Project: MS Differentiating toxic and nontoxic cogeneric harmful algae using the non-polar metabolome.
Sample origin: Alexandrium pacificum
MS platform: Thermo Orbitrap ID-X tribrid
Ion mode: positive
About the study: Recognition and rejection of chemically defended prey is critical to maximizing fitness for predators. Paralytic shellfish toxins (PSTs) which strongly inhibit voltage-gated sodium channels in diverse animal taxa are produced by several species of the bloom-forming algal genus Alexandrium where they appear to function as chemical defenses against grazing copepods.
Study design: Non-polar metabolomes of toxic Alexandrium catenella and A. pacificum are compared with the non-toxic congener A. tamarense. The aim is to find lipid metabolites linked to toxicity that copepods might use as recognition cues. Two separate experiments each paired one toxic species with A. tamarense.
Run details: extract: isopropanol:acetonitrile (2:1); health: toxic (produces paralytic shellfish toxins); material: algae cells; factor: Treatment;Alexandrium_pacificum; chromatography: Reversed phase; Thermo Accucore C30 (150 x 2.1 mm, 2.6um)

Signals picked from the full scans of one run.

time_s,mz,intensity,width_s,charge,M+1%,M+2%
182,824.531,7.6e5,3,1,55,-
182,756.493,8.2e5,4,1,42,18
182,828.599,6.7e5,4,1,71,53
183,744.520,1.4e6,5,1,58,-
183,772.551,1.1e6,4,1,44,-
183,899.584,6.5e5,7,1,48,-
183,610.525,5.5e5,3,-,-,-
184,978.615,3.1e6,4,1,59,18
184,802.583,2.2e6,5,1,53,14
184,639.483,8.6e5,4,1,41,-
184,749.476,7.3e5,4,1,68,-
184,683.521,6.6e5,4,-,-,-
184,367.336,6.6e5,3,1,38,-
184,589.446,5.2e5,4,1,56,-
184,909.679,1.0e6,4,1,57,-
184,983.571,5.4e5,4,1,65,-
185,793.486,1.3e6,3,1,42,-
185,758.557,1.3e6,4,1,48,-
185,868.570,1.1e6,3,1,61,-
185,1066.652,9.0e5,4,1,50,-
185,742.583,8.5e5,3,1,34,-
185,674.536,7.9e5,11,-,-,-
185,752.604,7.7e5,7,1,42,-
185,675.676,7.5e5,3,1,48,-
185,687.481,7.2e5,3,1,34,-
185,766.620,6.2e5,6,1,62,-
185,737.472,5.9e5,4,1,44,-
186,708.562,3.8e6,3,1,35,23
186,724.534,3.1e6,3,1,46,-
186,784.513,1.6e6,4,1,44,-
186,682.525,1.5e6,8,1,42,-
186,751.491,1.5e6,6,1,51,13
186,667.455,1.4e6,8,1,52,10
186,646.504,1.3e6,10,1,46,-
186,651.460,1.2e6,6,1,36,-
186,713.518,1.2e6,4,-,-,-
186,338.342,1.1e6,10,1,31,-
186,822.609,7.2e5,3,1,63,-
186,717.470,7.1e5,3,1,28,-
186,882.667,7.1e5,5,1,55,-
186,768.599,5.9e5,7,-,-,-
186,419.316,5.2e5,14,1,34,-
186,649.444,6.7e5,3,1,41,-
187,636.484,9.6e5,5,-,-,-
187,764.546,9.3e5,6,1,54,17
187,644.488,6.8e5,6,-,-,-
187,688.494,5.9e5,3,-,-,-
187,1611.059,2.1e6,3,1,93,55
187,1616.015,1.3e6,3,1,126,68
187,1439.022,1.2e6,3,1,87,50
187,635.467,1.1e6,4,1,30,-
187,622.423,1.0e6,3,1,48,29
187,692.489,7.4e5,4,1,33,-
187,627.462,6.7e5,4,1,36,-
187,774.610,6.2e5,4,1,43,-
187,760.573,5.6e5,5,1,50,-
188,670.468,2.7e6,3,1,41,-
188,698.499,1.2e6,4,1,46,-
188,840.543,9.4e5,4,1,34,17
188,689.497,5.8e5,3,-,-,-
188,877.659,5.7e5,5,-,-,-
189,740.546,1.5e6,4,1,58,-
189,860.625,8.9e5,8,1,57,-
189,754.562,6.5e5,3,1,62,-
189,563.467,5.7e5,4,-,-,-
189,958.571,5.5e5,3,1,84,-
189,610.447,3.4e6,4,1,43,10
189,826.546,1.4e6,3,1,40,-
189,841.579,1.0e6,8,-,-,-
189,760.513,9.5e5,3,-,-,-
189,642.473,9.5e5,11,-,-,-
189,798.588,5.4e5,4,1,71,-
190,686.557,2.9e6,3,1,47,9
190,730.583,1.2e6,3,1,41,-
190,714.531,9.8e5,5,-,-,-
190,1028.631,6.4e5,4,1,45,-
190,582.546,5.9e5,9,1,43,-
190,764.537,5.3e5,4,-,-,-
190,722.557,3.5e6,3,1,37,12
190,832.593,2.7e6,6,1,58,-
190,605.420,2.1e6,3,1,42,-
190,587.410,1.5e6,3,1,44,-
190,598.447,1.2e6,4,1,38,-
190,616.515,1.1e6,3,1,41,-
190,331.227,1.1e6,4,1,21,-
190,843.502,9.5e5,4,1,63,-
190,876.656,8.3e5,6,-,-,-
190,1386.921,6.9e5,3,1,65,41
191,888.635,3.0e6,3,1,65,20
191,870.589,1.2e6,7,1,63,-
191,649.458,1.1e6,4,1,31,-
191,787.464,1.1e6,4,1,63,-
191,1231.815,8.7e5,4,1,74,36
191,812.604,8.0e5,7,1,69,-
191,797.555,7.2e5,3,1,60,91
191,810.540,7.1e5,3,-,-,-
191,638.499,1.2e6,7,1,47,-
191,620.489,9.5e5,7,-,-,-
191,478.389,9.0e5,6,1,26,-
191,611.467,6.0e5,4,1,52,-
191,652.515,5.7e5,4,-,-,-
191,643.455,5.5e5,3,-,-,-
192,664.536,1.7e6,4,1,45,46
192,818.578,1.5e6,3,1,41,-
192,694.562,5.6e5,4,1,42,-
192,622.504,7.7e5,6,1,40,-
192,670.504,6.9e5,7,1,67,-
192,624.483,6.2e5,6,1,49,53
192,738.515,5.2e5,4,1,67,-
193,814.583,1.1e6,4,1,55,-
194,1021.592,1.2e6,4,1,53,18
194,728.567,2.2e6,4,1,50,8
194,954.615,5.7e5,5,1,65,-
194,1044.667,5.3e5,3,-,-,-
195,1744.200,2.3e6,2,1,107,69
195,856.558,7.9e5,4,1,61,-
195,173.448,6.5e5,9,-,-,-
195,788.604,1.8e6,3,1,51,-
195,784.557,1.2e6,4,1,44,-
195,838.619,9.7e5,2,1,46,-
195,904.599,8.8e5,4,1,58,-
196,297.279,7.0e5,4,-,-,-
197,368.389,3.8e6,4,-,-,-
197,674.520,3.0e6,3,1,36,-
197,465.514,1.4e6,7,-,-,-
197,810.528,1.4e6,4,-,-,-
197,858.540,1.1e6,3,1,47,-
197,868.672,9.5e5,3,1,38,-
197,1644.168,7.6e5,3,1,107,-
197,1525.038,7.0e5,3,-,-,-
198,1425.006,3.0e6,3,1,88,59
198,612.462,2.7e6,4,1,45,7
198,830.614,1.9e6,14,-,-,-
198,746.557,1.4e6,4,1,34,-
198,1544.137,1.3e6,3,1,119,61
198,716.546,1.1e6,6,1,47,-
198,653.441,1.0e6,4,1,65,-
198,884.672,7.7e5,3,1,64,-
198,882.666,5.5e5,6,-,-,-
198,698.499,3.5e6,5,1,44,9
198,845.517,2.2e6,4,1,60,28
198,620.510,1.3e6,4,1,34,-
198,1400.983,1.2e6,3,1,102,49
198,369.392,1.1e6,4,-,-,-
198,590.429,9.7e5,3,-,-,-
198,173.449,8.2e5,6,-,-,-
199,589.425,1.3e6,4,-,-,-
199,333.242,1.0e6,4,1,26,-
199,808.524,7.8e5,4,-,-,-
200,607.436,3.2e6,4,1,53,6
200,716.567,2.9e6,4,1,44,11
200,1235.846,1.6e6,3,1,75,34
200,754.562,1.5e6,5,1,62,-
200,600.462,1.3e6,3,1,31,-
200,574.447,1.1e6,4,1,59,-
200,664.515,9.0e5,7,-,-,-
200,636.462,1.4e6,3,1,41,-
200,804.598,8.5e5,3,1,49,-
200,636.520,7.7e5,3,1,47,-
200,645.392,6.8e5,4,-,-,-
200,823.568,5.6e5,3,1,41,-
201,736.513,3.1e6,4,1,36,7
201,762.531,1.7e6,4,1,46,10
201,740.531,1.2e6,3,1,34,-
201,547.472,7.0e5,3,-,-,-
201,670.504,5.8e5,5,-,-,-
201,648.520,5.6e5,7,-,-,-
201,366.373,5.3e5,3,-,-,-
201,640.515,3.2e6,4,1,38,8
201,816.562,2.4e6,4,1,43,17
201,668.546,1.9e6,4,1,47,10
201,645.470,1.6e6,4,1,43,10
201,447.347,1.4e6,11,1,31,-
201,534.452,8.2e5,4,1,44,-
201,478.389,7.8e5,6,1,30,-
201,719.486,5.8e5,4,-,-,-
201,469.329,5.2e5,7,-,-,-
202,903.667,3.8e6,3,1,53,18
202,824.646,1.6e6,4,1,45,15
202,492.405,1.4e6,9,1,52,-
202,712.572,1.1e6,8,1,48,-
202,436.342,8.7e5,14,-,-,-
202,684.541,7.0e5,8,-,-,-
202,821.518,6.1e5,3,1,68,-
202,754.619,7.3e5,5,-,-,-
202,768.635,6.1e5,5,1,50,-
202,755.623,5.7e5,4,1,24,-
203,590.445,2.1e6,4,1,33,-
204,874.619,3.7e6,4,1,63,18
204,806.542,2.8e6,4,1,56,15
204,787.693,9.7e5,6,-,-,-
205,442.473,3.1e6,4,1,29,4
205,419.397,2.9e6,4,1,26,-
205,815.806,2.0e6,3,1,51,15
205,470.504,1.9e6,4,1,35,5
205,865.579,1.9e6,4,-,-,-
205,441.453,1.6e6,5,1,33,-
205,880.928,1.5e6,4,1,53,-
205,843.755,1.4e6,5,1,60,23
205,629.475,8.4e5,6,-,-,-
205,419.352,6.5e5,4,1,31,-
205,1212.213,6.3e5,3,1,73,33
205,624.520,6.2e5,8,-,-,-
205,859.539,1.1e6,4,1,40,-
205,589.483,6.7e5,7,1,47,-
206,799.591,8.6e5,13,-,-,-
206,550.447,6.9e5,3,1,37,-
206,616.461,2.1e6,4,1,36,9
206,652.551,8.5e5,7,1,36,-
206,576.483,7.7e5,4,1,37,-
206,788.696,6.5e5,7,1,26,-
206,748.572,6.0e5,6,1,47,-
206,633.487,5.2e5,3,1,34,-
207,800.604,2.1e6,3,1,47,-
207,605.476,1.1e6,6,-,-,-
207,886.619,6.5e5,2,-,-,-
207,628.551,1.7e6,4,1,46,12
207,814.619,1.2e6,4,-,-,-
207,670.504,7.0e5,4,1,41,-
207,954.703,6.6e5,7,1,61,24
207,889.511,6.3e5,3,1,38,-
208,774.588,3.5e6,5,1,52,13
208,631.433,3.1e6,3,1,33,8
208,780.620,1.7e6,4,1,49,14
208,603.460,1.3e6,5,1,40,-
208,547.472,8.8e5,5,1,29,-
208,871.533,5.2e5,3,1,69,-
208,853.579,2.9e6,4,-,-,-
208,866.578,2.8e6,4,1,59,17
208,824.604,2.4e6,3,1,44,17
208,609.451,1.6e6,3,1,44,-
208,668.583,9.9e5,4,1,45,-
208,650.535,8.3e5,7,1,53,-
208,698.557,7.6e5,4,1,51,-
208,600.520,7.3e5,6,1,44,-
208,772.552,6.9e5,3,-,-,-
208,642.473,6.8e5,4,-,-,-
208,682.598,6.7e5,5,1,39,-
209,899.672,2.4e6,4,1,66,23
209,563.467,1.0e6,3,1,58,-
209,760.573,7.6e5,4,1,60,-
210,718.562,2.7e6,6,1,49,13
210,581.478,2.6e6,3,1,31,-
210,655.433,2.3e6,4,1,45,11
210,837.584,2.2e6,4,1,47,17
210,633.451,1.8e6,4,1,43,11
210,744.520,1.4e6,4,1,49,-
210,615.441,8.6e5,4,1,50,-
210,591.441,6.9e5,2,1,38,-
210,598.504,3.9e6,4,1,28,22
210,812.556,1.5e6,4,1,51,21
210,1585.067,1.4e6,4,1,111,57
210,1551.014,1.2e6,4,1,97,58
210,1416.969,6.5e5,3,1,101,-
210,677.489,6.0e5,3,-,-,-
210,359.258,5.3e5,3,-,-,-
211,572.467,2.7e6,3,1,53,10
211,789.479,2.4e6,5,1,45,18
211,1568.041,9.5e5,3,1,69,44
211,646.505,9.1e5,4,1,51,-
211,1585.569,6.1e5,3,2,255,-
211,766.547,2.4e6,3,1,34,15
211,835.568,1.8e6,6,1,47,-
211,662.478,5.5e5,4,1,66,-
212,716.546,1.9e6,5,1,47,15
212,792.562,1.1e6,4,1,56,-
212,744.578,8.7e5,3,1,47,-
212,674.536,1.4e6,8,-,-,-
212,702.567,8.0e5,3,1,58,-
213,930.615,8.5e5,5,1,77,-
213,724.513,5.5e5,5,1,46,-
213,667.562,9.5e5,3,1,33,-
213,367.336,6.1e5,6,-,-,-
213,644.487,5.8e5,7,1,39,-
214,812.604,1.2e6,10,-,-,-
214,842.578,8.8e5,4,1,38,-
214,736.593,1.8e6,3,1,44,-
214,173.448,1.0e6,6,-,-,-
214,821.270,8.9e5,3,-,-,-
214,808.049,7.7e5,4,-,-,-
215,173.449,1.2e6,6,-,-,-
215,956.630,1.0e6,4,1,62,-
216,762.528,2.1e6,4,1,40,-
216,750.528,1.4e6,4,1,49,-
216,614.478,1.0e6,4,1,64,-
216,700.551,7.6e5,6,-,-,-
216,813.607,6.0e5,9,-,-,-
216,675.539,5.8e5,12,-,-,-
216,610.455,5.3e5,4,-,-,-
217,900.560,2.8e6,4,1,49,18
217,591.441,7.4e5,7,-,-,-
217,1239.877,5.6e5,2,-,-,-
217,672.520,5.2e5,9,-,-,-
217,631.433,3.6e6,4,1,41,-
217,654.509,3.1e6,4,1,39,10
217,335.258,6.7e5,3,-,-,-
217,912.652,5.3e5,4,1,53,-
218,609.451,1.2e6,4,-,-,-
218,849.584,9.6e5,8,1,55,-
218,1161.833,5.6e5,2,-,-,-
218,553.390,3.9e6,4,1,35,-
218,604.461,2.0e6,3,1,33,-
218,747.502,1.5e6,3,1,42,-
218,889.576,1.4e6,7,1,65,-
218,748.549,1.1e6,3,1,51,35
218,1495.085,1.1e6,3,1,76,50
218,758.614,9.9e5,4,1,32,-
218,575.445,8.3e5,4,-,-,-
219,547.402,7.7e5,2,1,36,-
220,966.682,2.8e6,4,1,58,18
220,635.467,2.1e6,4,1,55,-
220,648.523,2.0e6,3,1,34,-
220,768.578,1.7e6,3,1,50,-
220,698.499,1.7e6,4,1,39,-
220,726.531,1.2e6,4,1,41,-
220,1203.845,1.1e6,3,1,89,28
220,786.625,8.1e5,4,1,59,-
220,604.497,7.1e5,2,-,-,-
220,1291.909,6.9e5,3,1,79,35
220,620.489,6.0e5,6,-,-,-
220,617.457,5.9e5,4,-,-,-
221,569.385,3.2e6,4,1,37,7
221,623.536,8.5e5,6,1,43,-
221,1198.889,6.4e5,3,1,61,-
221,333.242,5.6e5,4,1,34,-
221,940.687,2.0e6,6,1,77,21
221,411.431,6.4e5,3,-,-,-
221,616.494,6.4e5,3,1,64,-
222,1315.909,1.4e6,4,1,66,41
222,641.457,1.3e6,4,-,-,-
222,692.567,1.2e6,4,1,43,-
222,669.449,1.1e6,4,1,39,-
222,1227.845,1.0e6,3,1,77,44
222,1222.889,6.0e5,3,1,68,43
222,692.525,1.1e6,4,1,56,-
222,956.631,7.8e5,4,-,-,-
222,914.620,7.4e5,6,1,53,54
222,700.551,5.7e5,8,-,-,-
223,659.467,2.6e6,4,1,45,-
223,703.505,1.7e6,4,1,48,-
223,626.536,6.1e5,8,1,43,-
223,331.227,6.1e5,4,-,-,-
223,760.588,5.3e5,4,1,64,-
223,1339.909,2.6e6,4,1,86,36
223,924.693,1.9e6,4,1,57,21
223,858.646,1.5e6,8,1,48,-
223,697.423,1.4e6,4,1,53,-
223,688.491,9.7e5,4,1,51,-
223,478.389,9.6e5,8,1,33,-
223,385.274,8.6e5,4,1,42,-
223,492.405,6.0e5,7,-,-,-
223,598.504,5.4e5,4,-,-,-
223,631.491,5.3e5,4,-,-,-
224,798.589,3.0e6,9,1,63,-
224,812.544,2.0e6,4,1,47,19
224,436.342,1.1e6,8,-,-,-
224,1149.654,1.1e6,4,1,53,26
224,695.486,9.1e5,13,1,51,-
224,718.562,7.5e5,4,-,-,-
224,821.589,7.3e5,4,-,-,-
224,808.557,6.1e5,6,1,56,-
225,717.526,1.8e6,4,1,38,-
225,766.547,8.9e5,6,1,53,20
225,679.491,5.9e5,14,-,-,-
226,792.563,9.3e5,6,-,-,-
226,649.552,7.6e5,6,1,46,-
226,1044.668,1.9e6,4,1,53,20
226,625.444,7.8e5,9,-,-,-
226,838.619,6.0e5,4,1,49,-
226,1291.909,5.6e5,3,1,79,-
227,611.467,3.0e6,3,1,48,-
227,932.631,2.8e6,4,1,53,23
227,1243.909,1.8e6,3,1,71,-
227,627.460,1.4e6,3,-,-,-
227,593.456,1.3e6,2,1,47,-
227,636.520,1.0e6,4,-,-,-
227,650.536,8.3e5,4,1,49,-
227,907.558,6.5e5,4,-,-,-
227,937.586,5.5e5,4,-,-,-
227,335.258,5.5e5,3,-,-,-
227,834.564,5.4e5,4,-,-,-
227,649.423,5.3e5,2,-,-,-
228,622.504,1.2e6,3,-,-,-
228,881.610,2.9e6,4,1,47,-
228,1433.046,1.4e6,2,1,93,-
228,824.592,1.3e6,7,-,-,-
228,640.494,1.3e6,5,1,50,-
229,1070.683,3.9e6,4,1,81,37
229,687.534,1.3e6,5,1,44,-
229,795.574,6.7e5,8,-,-,-
229,739.531,2.0e6,4,-,-,-
229,812.597,8.8e5,8,-,-,-
229,670.508,7.2e5,7,-,-,-
230,1609.184,1.7e6,5,1,91,73
230,173.448,2.2e6,4,-,-,-
230,794.202,1.5e6,6,-,-,-
230,795.191,8.6e5,6,-,-,-
230,808.098,8.2e5,6,-,-,-
230,1850.648,7.8e5,7,-,-,-
230,200.276,5.4e5,6,-,-,-
